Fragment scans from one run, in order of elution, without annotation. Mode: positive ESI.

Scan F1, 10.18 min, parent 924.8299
603.5255=1000;
602.5203=943;
907.7623=856;
625.5096=447;
627.5245=369;
624.5036=348;
601.5176=330;
626.5225=316;
604.5356=281;
605.5392=248;
576.5049=155;
577.5093=153;
651.5233=136;
623.4998=108;
650.5223=101;
339.2885=89;
287.2363=86;
340.2928=75;
288.2397=65;
575.5008=62;
203.1782=52;
269.2241=52;
337.2744=49;
889.7455=46;
338.2781=46;
270.2296=44;
600.5052=44;
204.1822=39

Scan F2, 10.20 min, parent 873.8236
856.7439=1000;
576.5035=974;
600.5043=923;
575.5002=739;
599.5005=671;
574.4896=572;
578.5201=566;
573.4866=394;
577.5166=386;
602.5192=375;
601.5189=179;
838.7356=177;
261.2218=89;
263.2371=78;
870.9829=63;
313.2740=61;
604.5359=46;
262.2255=42;
339.2893=39;
337.2747=38;
264.2411=37;
314.2774=35

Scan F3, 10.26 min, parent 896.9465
551.5013=1000;
575.5016=945;
599.5017=811;
879.7400=721;
623.5022=714;
601.5175=324;
597.4866=303;
577.5179=168;
313.2747=108;
287.2379=77;
311.2363=61;
625.5172=59;
549.4799=56;
269.2256=55;
203.1792=53;
337.2746=52;
573.4862=42;
861.7365=42;
603.5385=38

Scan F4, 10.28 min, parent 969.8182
88.1137=1000;
100.1132=149;
89.1173=97;
88.0766=49;
903.7433=47

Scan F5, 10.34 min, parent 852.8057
578.5133=1000;
579.5169=886;
577.5085=676;
553.5048=546;
552.4996=465;
554.5114=464;
551.4929=280;
576.5092=271;
555.5138=270;
580.5242=210;
581.5350=121;
550.4911=114;
575.5026=72;
606.5465=56;
549.4893=45;
607.5421=40;
835.7756=31

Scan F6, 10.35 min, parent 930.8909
74.0982=1000;
100.1129=272;
648.5050=128;
626.5226=76;
913.8672=69;
650.6494=61

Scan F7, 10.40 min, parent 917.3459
917.3405=1000;
612.8820=990;
613.8890=722;
611.8774=175;
614.8935=106

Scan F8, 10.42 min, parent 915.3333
915.3314=1000;
611.8793=403;
610.8732=384;
612.8853=238;
613.8917=97;
609.8697=35

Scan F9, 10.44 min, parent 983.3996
983.3973=1000;
100.1129=931;
88.1139=159;
101.1143=110;
980.7456=70

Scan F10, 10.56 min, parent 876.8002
577.5142=1000;
603.5298=882;
876.7950=593;
859.7707=219;
575.5007=186;
604.5620=158;
605.5338=107;
579.5217=103;
265.2518=82;
578.9058=75;
579.2747=66;
578.5247=64;
579.0900=60;
874.0007=57;
339.2896=47;
605.1401=44;
239.2369=34;
313.2738=33

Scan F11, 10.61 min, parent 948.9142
88.1134=1000;
644.9382=595;
612.8848=290;
102.1278=259;
645.9490=210;
89.1171=191;
613.8885=169;
945.8538=93;
643.9337=56;
88.0759=44

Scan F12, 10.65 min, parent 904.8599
605.5410=1000;
604.5370=829;
603.5272=826;
607.5564=584;
602.5215=574;
606.5530=473;
887.7963=223;
601.5173=168;
631.5588=118;
575.5024=76;
630.5520=64;
579.5247=43;
578.5211=42;
869.7826=36;
577.5112=30

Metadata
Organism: Homo sapiens
Sample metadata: clinical group: scleroderma, high risk, borderline pulmonary pressures; material: plasma; method: reversed-phase LC-MS, positive mode, QTOF; treatment: rest
Dataset: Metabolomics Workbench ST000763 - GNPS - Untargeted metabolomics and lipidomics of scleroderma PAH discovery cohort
